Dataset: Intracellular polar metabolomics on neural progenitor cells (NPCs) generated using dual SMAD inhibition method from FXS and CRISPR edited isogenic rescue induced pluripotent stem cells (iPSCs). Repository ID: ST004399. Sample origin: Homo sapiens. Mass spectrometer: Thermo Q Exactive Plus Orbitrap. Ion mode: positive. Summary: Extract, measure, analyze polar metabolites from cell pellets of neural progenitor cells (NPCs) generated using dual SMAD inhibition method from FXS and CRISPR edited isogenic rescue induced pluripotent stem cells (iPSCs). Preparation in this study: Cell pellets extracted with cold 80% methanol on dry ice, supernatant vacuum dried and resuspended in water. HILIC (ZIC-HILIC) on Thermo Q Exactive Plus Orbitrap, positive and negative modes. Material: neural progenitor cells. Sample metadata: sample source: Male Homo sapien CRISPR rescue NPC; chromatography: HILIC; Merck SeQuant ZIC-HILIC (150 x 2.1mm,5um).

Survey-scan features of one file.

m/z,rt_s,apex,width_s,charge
105.103,19,2.4e6,14,-
104.107,22,4.1e6,13,-
104.107,35,5.3e6,82,-
72.081,52,6.6e5,16,-
130.159,53,1.3e7,38,1
138.103,53,6.5e5,52,-
119.090,59,8.6e5,58,-
88.076,61,4.3e6,9,-
140.118,61,7.2e5,52,-
98.072,61,6.3e5,92,-
88.076,66,4.5e6,7,-
105.103,69,2.7e6,52,-
104.071,69,1.2e6,48,-
171.113,71,2.5e6,88,-
72.081,79,7.7e5,42,-
168.069,81,3.0e6,33,-
119.090,85,8.2e5,35,-
136.062,90,1.1e7,26,-
130.159,91,2.1e6,7,-
144.982,91,6.9e5,58,-
141.102,91,5.5e5,65,-
105.103,92,2.9e6,27,-
113.108,92,2.1e6,95,-
131.118,92,1.2e6,88,-
88.076,94,4.5e6,9,-
95.061,95,8.3e5,105,-
90.092,97,1.0e6,6,-
126.055,98,2.5e6,13,-
237.196,98,9.4e5,43,-
138.103,98,6.3e5,53,-
90.092,103,9.6e5,10,-
104.071,104,1.4e6,39,-
171.113,105,2.9e6,20,-
339.289,107,7.6e5,7,1
577.519,107,4.9e5,7,1
627.534,108,1.8e6,9,1
812.543,108,1.3e6,9,1
788.544,108,1.2e6,9,1
904.589,108,9.3e5,9,1
840.573,108,8.9e5,9,1
504.323,108,8.7e5,10,1
790.559,108,8.2e5,9,1
625.518,108,8.0e5,9,1
814.558,108,7.4e5,9,1
629.550,108,5.5e5,9,1
838.559,108,4.8e5,9,1
902.574,108,4.8e5,9,1
663.453,110,2.8e6,7,1
766.537,110,2.3e6,9,1
768.552,110,2.0e6,10,1
84.508,110,1.2e6,10,-
762.527,110,1.2e6,9,1
680.480,110,1.1e6,7,1
892.626,110,9.3e5,10,2
870.613,110,8.5e5,10,2
750.542,110,8.3e5,10,1
752.558,110,8.0e5,10,1
724.527,110,6.8e5,9,1
980.678,110,6.8e5,10,2
716.522,110,6.6e5,11,1
490.425,110,6.0e5,7,-
794.567,110,5.0e5,9,1
744.553,111,1.3e6,13,1
430.380,111,1.2e6,9,1
836.615,111,1.1e6,10,1
914.639,111,1.0e6,9,2
936.652,111,1.0e6,10,2
838.629,111,1.0e6,11,1
958.666,111,8.7e5,10,2
848.600,111,6.8e5,9,2
689.148,111,5.9e5,9,3
718.499,111,5.6e5,10,3
733.174,111,5.4e5,10,3
718.537,111,5.1e5,14,1
703.823,111,5.0e5,9,3
786.599,113,1.4e7,17,1
784.584,113,7.4e6,13,1
810.599,113,4.9e6,11,1
782.568,113,4.6e6,13,1
808.584,113,4.2e6,11,1
812.614,113,2.6e6,14,1
834.600,113,6.9e5,10,1
760.584,114,4.0e7,19,1
732.553,114,2.0e7,16,1
758.569,114,1.8e7,14,1
734.568,114,8.6e6,23,1
730.537,114,3.7e6,13,1
756.553,114,2.7e6,13,1
84.509,114,2.0e6,16,-
81.394,114,1.0e6,14,-
84.285,114,9.0e5,11,-
84.620,114,8.9e5,17,-
780.553,114,8.5e5,13,1
87.400,114,6.7e5,13,-
806.569,114,5.7e5,11,1
706.537,115,4.2e6,19,1
746.605,115,1.3e6,20,1
184.073,115,1.1e6,20,-
393.285,117,5.2e6,9,1
376.259,117,3.5e6,10,1
704.522,117,1.3e6,14,1
356.279,117,7.4e5,10,1
444.331,117,7.3e5,10,1
400.305,117,7.0e5,10,1
415.211,118,7.5e5,10,1
387.180,120,1.9e7,10,1
404.206,120,6.1e6,10,1
432.238,120,3.1e6,11,1
105.070,120,3.0e6,10,1
267.122,120,1.4e6,10,1
121.065,120,1.3e6,10,-
119.049,120,7.4e5,11,-
97.065,120,5.2e5,13,-
91.055,120,5.1e5,16,-
118.065,120,5.1e5,11,-
243.183,121,8.2e5,10,-
283.117,121,7.3e5,11,-
288.253,121,7.1e5,10,-
123.081,121,6.5e5,17,-
532.341,123,1.5e6,11,1
316.211,123,6.1e5,10,-
530.324,124,2.2e6,11,-
520.508,124,1.5e6,7,1
254.159,124,6.9e5,9,-
504.308,124,6.2e5,10,-
240.180,125,1.5e8,9,1
284.206,125,5.2e7,9,1
223.154,125,4.2e7,9,1
103.076,125,1.3e7,9,1
147.101,125,5.7e6,9,1
267.180,125,3.9e6,9,1
703.574,125,3.9e6,17,1
502.292,125,3.5e6,10,1
268.211,125,8.8e5,7,-
133.086,125,7.6e5,9,-
328.232,125,7.2e5,10,-
191.128,125,6.7e5,9,-
241.178,125,6.6e5,7,-
511.327,125,5.2e5,13,2
165.112,125,5.1e5,9,-
487.298,127,7.1e6,11,2
509.311,127,4.6e6,11,2
531.325,127,3.6e6,11,2
445.288,127,1.9e6,11,2
956.561,127,1.3e6,11,1
575.351,127,1.2e6,9,1
489.314,127,1.2e6,10,2
79.602,127,5.1e5,14,-
77.157,127,5.1e5,16,-
443.272,128,1.1e7,10,2
465.285,128,9.1e6,13,2
421.259,128,8.5e6,11,2
824.483,128,6.0e6,11,1
868.510,128,4.5e6,11,1
912.536,128,2.6e6,10,1
423.274,128,2.5e6,11,2
401.261,128,2.4e6,10,2
553.337,128,1.9e6,10,2
467.301,128,1.6e6,10,2
379.248,128,1.5e6,10,2
872.541,128,1.0e6,10,1
785.492,128,8.5e5,10,1
522.355,128,8.2e5,10,-
84.495,128,7.1e5,9,-
82.049,128,7.0e5,6,-
480.308,128,6.7e5,11,-
72.265,128,6.4e5,14,-
82.105,128,6.1e5,7,-
731.605,128,5.2e5,26,1
736.431,130,7.2e6,11,1
780.457,130,6.9e6,11,1
399.246,130,4.9e6,13,2
696.436,130,3.3e6,11,1
740.462,130,3.0e6,11,1
870.524,130,2.1e6,16,2
828.514,130,1.8e6,11,1
390.732,130,1.5e6,11,2
630.722,130,1.4e6,14,3
892.538,130,1.4e6,13,2
412.745,130,1.3e6,13,2
434.758,130,1.1e6,11,2
483.969,130,1.0e6,16,3
645.063,130,8.9e5,16,3
368.719,130,8.7e5,11,2
77.213,130,8.1e5,7,-
454.293,130,8.0e5,10,-
74.767,130,8.0e5,7,-
72.321,130,7.3e5,7,-
801.386,130,6.6e5,19,-
536.660,130,6.4e5,16,3
370.735,130,6.0e5,10,-
659.738,130,5.7e5,13,-
760.460,131,1.7e7,16,2
782.473,131,1.4e7,16,2
542.336,131,8.1e6,14,3
571.686,131,6.1e6,14,3
512.985,131,5.8e6,13,3
692.405,131,5.4e6,13,1
586.362,131,5.0e6,16,3
848.512,131,3.3e6,14,2
